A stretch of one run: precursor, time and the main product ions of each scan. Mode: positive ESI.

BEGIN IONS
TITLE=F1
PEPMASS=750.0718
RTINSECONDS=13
161.0308 30
163.0605 24
203.0372 24
215.0402 41
227.0385 29
239.0394 42
245.0505 345
246.0517 47
257.0510 57
263.0618 387
264.0642 26
275.0623 82
285.0213 29
287.0622 77
299.0630 23
305.0719 999
306.0746 77
317.0717 70
324.0452 29
335.0833 40
359.0851 22
365.0942 234
377.0922 205
383.1049 370
384.1069 39
411.0983 954
412.1011 144
425.1156 71
467.1250 619
468.1245 74
497.1357 206
498.1396 23
527.1481 47
587.1678 420
588.1721 70
707.2123 44
END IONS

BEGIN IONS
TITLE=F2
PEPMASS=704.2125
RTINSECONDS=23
145.0488 34
163.0596 104
272.0651 26
281.0707 17
325.1129 38
343.1241 11
353.0923 38
362.0967 278
363.0998 21
365.1055 999
366.1096 58
END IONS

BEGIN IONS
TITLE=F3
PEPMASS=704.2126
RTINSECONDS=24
145.0494 36
163.0601 102
272.0656 19
281.0703 17
325.1126 30
343.1219 14
344.0879 12
353.0918 36
362.0963 282
363.0976 28
365.1049 999
366.1091 64
END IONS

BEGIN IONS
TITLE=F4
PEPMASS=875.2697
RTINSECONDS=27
272.0631 13
281.0692 15
353.0911 32
362.0970 999
363.0989 85
364.0915 22
533.1547 105
533.6562 50
534.1595 12
END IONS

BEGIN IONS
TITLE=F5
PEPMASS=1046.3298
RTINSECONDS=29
163.0610 86
325.1138 64
326.1150 15
343.1245 57
353.0895 10
360.1512 10
362.0970 999
363.0981 62
364.0934 24
365.1037 137
366.1167 14
384.1224 17
533.1547 437
533.6545 207
534.1555 61
534.6616 23
535.1458 16
535.6494 11
704.2132 12
704.7233 15
END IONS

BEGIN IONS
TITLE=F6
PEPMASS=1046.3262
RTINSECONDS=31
145.0476 12
163.0607 71
248.0512 11
281.0616 18
325.1137 88
326.1159 25
343.1223 105
344.1329 10
353.0865 15
360.1498 20
362.0969 999
363.1012 106
364.0961 37
365.1070 156
365.1765 13
366.1111 24
367.1021 15
533.1543 402
533.6552 176
534.1547 131
534.6497 27
535.1514 22
535.6603 14
704.7067 25
707.2385 12
END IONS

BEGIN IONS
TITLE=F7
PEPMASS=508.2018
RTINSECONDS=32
85.0261 44
86.0340 45
93.0707 44
103.0545 32
113.0400 30
120.0805 677
120.1248 37
121.0847 109
127.0391 37
145.0479 83
147.0614 33
149.0595 110
163.0594 123
164.0884 28
166.0867 999
167.0868 54
168.0875 45
232.0426 49
245.9398 35
261.0265 57
264.0419 31
269.0538 41
279.0341 35
314.0634 35
325.1168 28
363.1054 35
365.1059 467
END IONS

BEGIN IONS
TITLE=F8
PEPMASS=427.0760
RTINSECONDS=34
85.0258 56
134.9929 70
140.9814 72
143.0135 64
152.0222 64
153.0374 77
161.0120 88
170.9988 155
177.0050 223
181.0119 52
185.0110 58
189.0077 216
191.0390 105
194.9785 56
194.9943 72
199.9957 63
200.0373 70
200.0636 70
201.0012 108
201.0397 58
203.0146 117
207.0201 55
213.0091 92
219.0209 82
257.0070 56
261.0296 621
262.0294 78
270.0327 59
279.0391 999
280.0013 63
280.0448 76
281.0561 63
321.0499 102
333.0588 70
339.2372 61
365.0997 95
END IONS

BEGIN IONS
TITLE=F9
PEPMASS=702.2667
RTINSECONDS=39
103.0353 17
127.0383 37
145.0498 131
163.0600 285
163.0952 19
191.0517 19
226.9993 14
230.0765 18
239.9608 17
251.0578 14
254.0624 29
263.0606 33
272.0649 112
279.0453 15
281.0288 14
281.0721 111
302.0706 15
304.0086 16
313.9456 14
321.0520 23
325.1111 113
343.1267 50
344.1211 19
353.0894 97
362.0969 999
363.0927 30
365.1081 239
366.1207 25
381.0657 29
386.0257 24
387.0393 15
418.0014 17
450.6555 15
483.0963 14
533.1589 28
622.0309 16
END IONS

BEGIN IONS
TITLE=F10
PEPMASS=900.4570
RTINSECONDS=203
116.0712 621
129.1010 301
157.0980 145
183.1469 288
185.0933 163
186.0879 135
187.1040 130
197.1660 305
209.0954 126
211.1709 122
225.1004 248
240.1340 402
257.1236 166
258.1431 309
298.1790 303
327.1610 178
330.1789 147
343.2338 157
353.2175 595
354.2143 135
370.1711 420
371.2300 999
413.2119 127
424.1825 143
441.2061 386
556.2688 164
581.3732 121
767.3765 137
836.4200 139
850.9443 138
868.1713 123
871.6881 124
871.9424 128
897.1896 131
897.4877 121
900.4620 262
END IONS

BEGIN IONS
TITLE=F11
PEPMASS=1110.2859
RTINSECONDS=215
120.0832 44
129.0998 42
156.9958 34
168.0670 59
183.1490 146
189.1227 65
191.1223 32
204.0912 33
211.1431 172
286.1773 999
287.1785 251
310.2081 48
385.2415 44
386.2495 54
387.1841 33
631.3464 33
785.4700 37
950.7239 33
951.9371 45
961.4421 50
976.3696 44
977.4633 37
981.4614 44
981.6887 43
982.0419 32
986.0022 34
1009.4633 55
1010.3120 32
1014.4969 51
1028.8011 34
1038.9963 48
1039.2581 76
1039.7554 56
END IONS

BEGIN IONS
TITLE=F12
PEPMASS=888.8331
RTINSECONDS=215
102.0551 37
120.0798 126
121.0882 22
129.1012 29
130.1040 24
183.1488 231
184.1529 34
189.1222 49
191.1174 108
211.1445 263
212.1498 24
219.1136 120
240.1352 70
241.0802 21
241.1349 19
258.1033 19
259.0927 25
286.1762 999
287.1795 107
330.1356 19
348.1573 61
385.2417 45
387.1847 27
458.2283 22
477.1926 23
676.3263 36
END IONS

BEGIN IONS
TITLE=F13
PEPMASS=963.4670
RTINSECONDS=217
102.0538 39
171.1106 39
183.1498 90
184.1545 58
189.1209 70
211.1443 139
286.1758 999
287.1790 150
288.1812 41
357.6928 53
385.2411 42
673.3102 42
712.8167 41
808.0059 41
830.3664 38
830.6418 51
845.3817 39
858.3714 44
859.1649 61
859.4017 49
864.1419 40
888.1932 45
888.6896 46
950.2773 53
956.4310 59
END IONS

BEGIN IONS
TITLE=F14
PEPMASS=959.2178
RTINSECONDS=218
143.1169 23
171.1127 21
183.1490 232
184.1552 13
189.1231 67
211.1454 239
212.1486 25
284.1622 18
286.1765 999
287.1793 149
288.1814 16
385.2459 46
386.2466 13
401.2448 13
686.4057 18
729.3475 23
788.1211 14
830.8820 13
858.4008 74
858.6512 28
858.9075 61
859.1584 24
859.4125 19
887.9222 13
888.1729 22
END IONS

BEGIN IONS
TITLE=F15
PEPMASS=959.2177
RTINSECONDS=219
86.0958 29
143.1164 27
161.0983 17
171.0754 28
171.1161 29
183.1493 227
184.1517 16
189.1228 84
211.1439 213
212.1491 35
240.0996 17
286.1761 999
287.1791 119
287.2206 18
288.1838 23
379.2094 19
385.2436 38
672.6563 24
686.4104 19
712.5621 18
729.3433 25
787.8757 25
858.3986 62
858.6503 18
858.9074 37
859.4005 26
END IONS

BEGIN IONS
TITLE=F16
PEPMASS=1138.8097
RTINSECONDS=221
86.1026 65
104.0549 34
117.0103 32
174.9916 32
183.1496 126
185.1649 31
189.1236 60
197.1273 30
211.1437 135
233.1678 30
234.1715 34
261.1599 119
286.1766 999
287.1805 101
385.2487 109
386.2492 35
496.2449 32
795.3763 30
813.1763 29
858.3156 37
888.4569 52
966.9525 34
1009.4982 31
1009.7531 79
1010.2231 73
1010.7361 52
1027.0347 32
1031.7268 43
1037.9846 43
1038.4812 31
1051.4945 31
1055.5518 31
1067.2683 57
1067.5201 51
1074.5350 40
1138.8243 71
END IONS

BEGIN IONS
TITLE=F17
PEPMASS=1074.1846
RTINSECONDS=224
86.0953 15
183.1480 112
184.1517 24
189.1212 30
211.1448 168
212.1422 26
244.0996 32
286.1762 999
287.1792 184
288.1807 18
315.1396 18
385.2454 73
386.2469 19
599.3647 15
687.4141 15
813.0203 20
813.3489 16
845.3752 33
845.7165 19
846.0538 23
868.3998 18
868.7275 19
896.3889 15
902.0620 16
902.0906 21
902.4113 18
939.7621 35
940.1109 14
940.4363 20
940.7572 18
945.7745 17
946.0983 18
978.7911 39
979.1188 33
979.4681 37
979.7841 24
END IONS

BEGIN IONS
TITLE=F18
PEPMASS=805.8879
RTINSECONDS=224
84.0420 31
133.0596 73
157.0636 35
182.0903 32
183.1505 262
189.1243 64
211.1484 219
215.1407 49
216.0931 32
227.0685 54
244.0923 187
258.1088 32
286.1762 999
287.1730 42
287.7805 31
300.1380 41
315.1359 71
329.1147 34
353.1517 35
365.2000 36
385.2383 40
417.2074 31
418.6656 33
443.9380 32
499.7292 33
535.2050 41
566.2437 35
574.2131 31
595.2513 35
663.5491 40
671.3718 46
693.8168 37
701.7981 35
748.3354 48
775.3634 50
797.4401 31
END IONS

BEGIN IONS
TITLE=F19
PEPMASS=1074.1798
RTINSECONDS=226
133.0592 37
183.1493 180
184.1484 37
187.1422 37
189.1232 96
204.0959 48
211.1443 212
213.1473 28
232.0895 28
244.0890 101
286.1769 999
287.1801 220
288.1827 48
385.2493 118
386.2593 28
516.2380 26
595.2563 31
686.4012 27
774.6598 34
775.3388 28
822.9010 27
845.3865 28
898.4931 55
899.3741 49
902.0968 40
907.7953 36
939.7665 35
940.0994 83
940.4453 27
946.1216 41
978.7863 28
979.1193 106
979.4466 114
979.8087 61
1011.1335 28
1015.2906 27
END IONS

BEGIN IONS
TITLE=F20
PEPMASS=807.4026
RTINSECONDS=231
159.1135 244
160.1194 63
183.1173 55
183.1492 264
185.1323 73
186.9809 57
187.1074 145
211.1438 169
212.1440 108
231.0996 49
286.1768 999
287.1815 130
302.1344 71
310.1023 52
315.1371 56
328.1126 51
344.1491 50
400.3841 56
410.9455 50
446.1767 89
454.8520 79
515.2158 82
516.2476 54
565.3324 52
602.2499 88
620.3336 50
652.3055 58
660.1102 50
694.2094 56
703.7169 70
744.7142 49
757.6740 63
757.9646 50
761.3259 72
778.9869 58
785.6727 69
END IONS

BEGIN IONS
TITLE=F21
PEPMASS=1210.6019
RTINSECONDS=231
159.1084 95
168.0660 69
187.1066 64
211.1458 154
212.1487 100
286.1768 999
287.1775 205
310.2008 74
333.0638 247
335.0693 64
337.1050 58
355.0428 174
356.0553 75
366.1007 76
366.1385 113
385.2459 158
447.2041 82
500.3203 62
516.2419 72
588.3683 60
594.9817 89
644.0137 76
818.3505 104
900.4278 58
936.4089 62
947.5912 68
960.9532 66
961.9376 70
1009.4888 77
1010.4615 73
1017.9753 83
1067.5190 168
1067.5812 64
1068.0115 264
1069.0146 74
1117.0837 84
END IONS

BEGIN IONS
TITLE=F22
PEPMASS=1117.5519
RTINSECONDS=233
125.0666 56
138.0538 88
168.0643 47
183.1496 143
189.1275 51
211.1448 179
232.0891 61
242.0693 53
286.1744 999
286.9284 51
287.1799 186
288.2004 49
303.1661 66
333.0602 83
336.1208 54
355.0396 170
385.2425 71
398.1293 47
621.8490 64
687.4047 52
716.8232 60
738.8812 51
749.3297 47
760.3746 60
780.3235 46
810.7209 61
850.8842 85
906.9355 60
916.4302 103
925.9401 54
960.4808 53
974.4655 172
974.9724 58
1023.4974 46
1052.0548 52
1117.5543 105
END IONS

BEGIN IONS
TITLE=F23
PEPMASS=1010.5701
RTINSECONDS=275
136.0764 312
143.1160 276
169.1339 743
183.1522 284
197.1274 389
205.1186 313
211.1414 269
230.1136 346
252.1082 243
268.1652 275
280.1643 515
282.1789 246
298.1773 273
325.1877 999
396.2236 863
408.2242 330
426.2379 487
448.2305 522
509.3082 615
553.8064 257
566.3234 210
572.3317 306
572.8303 317
578.3241 235
580.3507 226
622.3923 612
623.3910 261
666.3588 214
679.4260 236
729.4014 539
854.4225 229
862.4782 324
863.4794 284
933.5161 420
934.5110 281
939.5439 198
END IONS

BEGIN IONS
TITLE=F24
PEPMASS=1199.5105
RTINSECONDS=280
157.1329 160
169.1353 360
183.1480 210
185.1278 396
197.1288 393
211.1448 300
226.1166 301
280.1658 364
298.1801 303
323.1734 503
325.1820 154
354.1760 552
372.1521 175
415.2503 164
426.2385 224
427.2501 184
448.2305 357
478.3090 156
529.2859 156
552.3157 209
572.3348 273
572.8263 237
729.4011 300
784.4458 166
784.9427 444
785.4302 184
854.4171 161
862.4810 492
873.5709 162
874.5668 171
889.5150 234
890.0233 156
890.5145 234
905.4714 178
1143.6523 999
1144.6572 414
END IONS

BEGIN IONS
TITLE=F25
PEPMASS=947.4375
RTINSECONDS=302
110.0710 142
115.0840 120
120.0802 121
129.1013 111
136.0748 171
169.1324 176
183.1493 579
197.1314 90
198.1221 206
211.1444 396
217.1339 107
226.1192 999
226.1543 121
227.1215 139
233.1288 120
245.1265 240
268.1629 135
282.1811 132
294.1820 97
323.1690 291
327.1664 132
340.1588 158
344.1931 104
354.1762 139
396.2233 115
410.2357 99
436.2510 211
437.2198 105
453.2442 205
470.2451 120
473.2381 138
511.2840 93
566.3214 114
578.3007 166
624.3730 156
677.3997 104
END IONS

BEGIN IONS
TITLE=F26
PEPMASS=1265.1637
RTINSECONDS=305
91.0565 146
115.0871 191
169.0961 198
183.1494 314
197.1281 157
198.1209 390
204.0858 201
211.1452 372
226.1179 999
227.1202 205
229.1208 125
233.1290 143
257.1237 140
260.1079 164
268.1644 174
282.1841 156
311.2071 125
312.1667 131
340.1640 153
340.1923 169
354.1794 185
410.2395 199
422.2411 141
436.2524 292
437.2602 165
466.2448 129
473.2399 160
511.2831 348
551.3013 128
566.3248 152
578.3022 213
598.3125 184
624.3699 153
683.3749 153
889.5380 151
1143.6195 153
END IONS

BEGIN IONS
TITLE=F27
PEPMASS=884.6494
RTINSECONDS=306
86.0949 139
110.0715 160
115.0856 231
136.0748 253
169.1304 151
183.1505 435
198.1254 216
199.1048 155
211.1462 633
212.1458 185
217.1354 151
226.1177 999
226.1533 139
227.1204 281
245.1296 240
261.1226 161
268.1685 223
323.1718 239
324.2266 190
327.1646 163
340.1656 147
341.1795 138
354.1759 236
367.2302 146
436.2554 206
453.2442 160
480.3161 151
500.2895 179
507.2225 159
511.2860 175
578.2989 143
598.2986 145
624.3725 155
629.3262 140
698.3607 201
716.3625 193
END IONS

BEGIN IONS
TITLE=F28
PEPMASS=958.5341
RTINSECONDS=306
101.0703 126
120.0819 169
129.1038 145
136.0746 143
159.0893 112
169.1387 142
183.1495 431
198.1227 217
199.1064 107
211.1446 378
217.1342 113
226.1198 999
226.1529 221
227.1030 125
233.1271 178
245.1285 113
268.1664 139
282.1793 108
323.1687 242
327.1647 137
340.1635 209
367.2298 114
410.2415 108
436.2550 240
437.2215 138
453.2473 148
465.2123 144
473.2380 132
480.3179 129
500.2797 116
507.2242 129
511.2912 118
698.3521 122
716.3563 164
776.4698 113
862.4831 109
END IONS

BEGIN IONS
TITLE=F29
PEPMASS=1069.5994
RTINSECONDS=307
86.0994 169
101.0706 202
169.1349 203
183.1499 719
198.1244 272
211.1432 572
212.1040 163
212.1457 175
226.1184 999
227.1242 215
245.1270 237
257.1267 211
261.1218 163
309.1601 188
323.1743 535
324.2280 171
325.1866 240
339.2015 254
354.1785 331
408.2611 170
436.2581 378
448.2199 164
453.2466 291
470.2454 191
485.2936 190
507.2225 215
511.2879 160
598.3004 180
624.3718 316
626.3792 192
640.3826 205
663.4127 197
697.3765 190
721.4173 166
753.4431 229
902.7469 154
END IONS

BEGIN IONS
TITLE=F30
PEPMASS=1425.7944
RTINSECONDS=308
101.0716 126
115.0843 147
183.1504 410
211.1436 251
226.1198 999
227.1217 193
268.1676 227
323.1676 235
324.1759 124
327.1717 287
344.1927 163
381.2456 131
410.2461 142
419.2270 136
422.2375 170
436.2605 460
437.2603 157
453.2534 182
470.2436 231
487.2789 135
511.2818 160
572.3248 185
598.3007 179
624.3626 208
640.8832 164
889.5335 154
894.4930 163
1059.6101 180
1190.1742 143
1406.4958 139
1407.5813 172
1407.6699 176
1407.8179 182
1407.9950 172
1408.1808 135
1416.3596 179
END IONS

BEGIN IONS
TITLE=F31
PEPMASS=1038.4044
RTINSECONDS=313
101.0719 163
120.0784 125
169.0951 195
169.1319 225
183.1487 302
197.1293 228
198.1203 208
199.1149 136
211.1440 500
226.1193 999
227.1229 220
261.1246 160
268.1667 181
309.1514 141
318.1433 132
322.1750 129
323.1761 132
324.2284 191
340.1668 144
367.2314 137
408.2573 130
410.2391 194
425.2624 149
436.2545 291
440.2364 150
453.2433 211
459.2302 187
480.3165 184
507.2228 142
511.2804 134
512.3005 139
572.3152 137
578.3397 141
624.3660 207
629.3251 172
636.2866 128
END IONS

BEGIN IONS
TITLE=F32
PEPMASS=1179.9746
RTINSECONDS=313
169.0987 161
169.1330 194
183.1501 782
198.1247 228
207.1115 171
211.1434 640
226.1187 999
226.1532 178
268.1643 451
280.1631 191
323.1690 232
339.2309 161
340.1615 205
354.1767 167
367.2364 360
410.2400 282
426.2386 154
436.2517 343
453.2472 298
470.2483 174
480.3225 281
511.2859 335
515.7730 179
566.3218 192
572.3167 183
572.8242 157
578.3204 186
598.3045 187
624.3670 368
625.3765 154
675.3481 159
911.4981 218
912.5047 182
1059.6322 155
1143.6423 359
1144.6467 199
END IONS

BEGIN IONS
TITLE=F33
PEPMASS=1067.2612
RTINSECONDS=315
129.1028 127
183.1487 297
198.1226 305
200.1408 186
211.1441 866
226.1194 999
242.1489 174
257.1292 137
268.1656 262
282.1783 185
309.1722 130
323.1703 185
325.1891 143
327.1685 179
339.1981 236
339.2358 191
344.1984 182
354.1872 149
367.2316 333
388.1653 184
410.2392 221
415.2513 134
436.2566 238
452.2868 146
453.2420 168
535.3542 161
550.3390 155
552.3093 144
565.3123 148
577.3633 153
632.3515 138
712.4044 130
785.4471 193
862.4587 191
890.5820 134
946.5437 150
END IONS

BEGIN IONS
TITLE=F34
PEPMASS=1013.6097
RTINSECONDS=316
136.0771 124
169.0972 245
169.1338 192
183.1496 193
197.1279 214
198.1246 203
209.0919 106
211.1428 467
217.1315 113
226.1179 999
226.1548 210
227.1032 152
227.1210 199
228.1318 119
233.1279 162
261.1149 127
268.1628 200
323.1698 309
324.2301 105
339.1975 127
340.1668 132
340.1914 131
354.1758 158
379.2183 113
410.2411 166
437.2138 166
440.2510 124
453.2500 289
465.2128 115
480.3221 106
552.3174 115
624.3686 159
697.3674 107
729.4119 107
846.4394 115
862.4731 127
END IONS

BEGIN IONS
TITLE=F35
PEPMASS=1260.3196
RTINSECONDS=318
110.0724 133
183.1491 380
198.1216 200
211.1453 409
212.1466 137
217.1322 107
226.1182 999
268.1692 310
282.1837 167
323.1729 290
324.2271 163
327.1659 200
340.1618 203
354.1784 128
363.1659 210
367.2298 136
410.2366 315
422.2368 111
436.2549 386
452.3155 107
453.2450 306
470.2368 159
473.2462 161
480.3196 239
511.2939 165
533.3124 120
566.3278 194
578.3041 262
624.3711 258
648.4575 120
862.4812 181
905.4921 124
911.5006 230
912.4929 142
1059.6210 109
1143.6315 287
END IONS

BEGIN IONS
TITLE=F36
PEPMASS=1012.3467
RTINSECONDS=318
101.0720 93
115.0845 109
169.1337 113
183.1501 308
197.1269 109
198.1222 250
199.1799 105
211.1437 367
212.1441 134
226.1184 999
227.1202 111
245.1310 180
261.1225 103
282.1798 92
308.1994 92
309.1552 106
318.1432 90
323.1705 89
324.1721 111
325.1880 99
327.1640 122
340.1661 126
354.1790 146
408.2610 110
436.2539 233
437.2500 96
438.3110 99
453.2477 251
473.2374 123
480.3187 116
533.3058 99
566.3259 151
578.3002 153
598.3047 127
776.4611 94
862.4778 127
END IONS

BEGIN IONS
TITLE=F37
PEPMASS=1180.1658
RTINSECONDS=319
169.0980 143
169.1368 98
183.1493 365
197.1309 105
198.1235 128
207.1106 103
211.1451 279
226.1182 999
268.1671 134
282.1808 122
309.1560 117
323.1706 181
327.1662 132
340.1584 145
354.1748 184
363.1694 150
367.2343 188
410.2396 169
422.2449 105
436.2531 331
437.2646 110
453.2469 195
473.2390 119
480.3136 137
511.2885 140
566.3284 122
572.3359 100
588.2688 119
624.3708 138
677.3928 111
911.4980 194
1059.6195 139
1060.6163 101
1074.5503 133
1143.6385 108
1144.6584 131
END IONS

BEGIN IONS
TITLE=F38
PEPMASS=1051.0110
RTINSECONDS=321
169.0959 142
169.1322 280
183.1494 385
197.1274 155
198.1245 235
207.1117 158
211.1432 374
226.1181 999
226.1529 222
227.1036 170
227.1227 136
228.1304 122
233.1279 111
245.1277 201
268.1679 182
282.1844 112
323.1749 204
340.1657 157
354.1794 228
367.2338 134
436.2481 242
438.3041 124
453.2440 175
456.2740 149
470.2513 127
473.2364 123
511.2878 227
565.2995 119
578.2958 139
598.2980 164
624.3689 191
697.3669 125
712.4125 122
873.5519 117
905.4886 113
911.4957 126
END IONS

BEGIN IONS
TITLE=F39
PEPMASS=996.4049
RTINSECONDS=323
115.0849 184
183.1489 686
197.1299 174
198.1267 326
207.1142 123
209.0929 196
211.1437 445
217.1327 190
226.1183 999
226.1504 202
233.1318 149
268.1667 261
282.1816 135
309.1582 136
323.1706 246
324.2268 155
340.1606 175
340.1923 133
354.1717 131
363.1674 277
367.2377 176
388.1589 148
410.2385 163
436.2574 332
437.2180 139
453.2436 217
470.2419 152
511.2815 183
549.3406 133
566.3239 148
578.3063 133
578.3288 134
624.3716 139
625.3723 123
776.4579 149
946.5345 154
END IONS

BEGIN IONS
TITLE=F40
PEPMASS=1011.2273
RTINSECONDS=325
101.0698 102
115.0837 118
120.0831 256
183.1501 308
197.1261 125
198.1229 111
205.1152 105
211.1452 440
212.1428 138
226.1186 999
226.1591 146
228.1250 143
243.1455 115
261.1220 141
282.1814 172
312.1588 112
318.1427 123
323.1814 149
339.2007 160
340.1576 112
354.1736 192
367.2323 218
392.2270 105
410.2361 221
422.2435 128
436.2470 115
453.2510 142
480.3316 112
509.3171 110
511.2834 130
578.3059 133
598.2959 162
624.3723 157
760.4714 104
789.4343 107
862.4654 203
END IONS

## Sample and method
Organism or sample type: Homo sapiens
Mass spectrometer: maXis
Clinical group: healthy
Material: breast milk
Extract: methanol-water (4:1)
Method: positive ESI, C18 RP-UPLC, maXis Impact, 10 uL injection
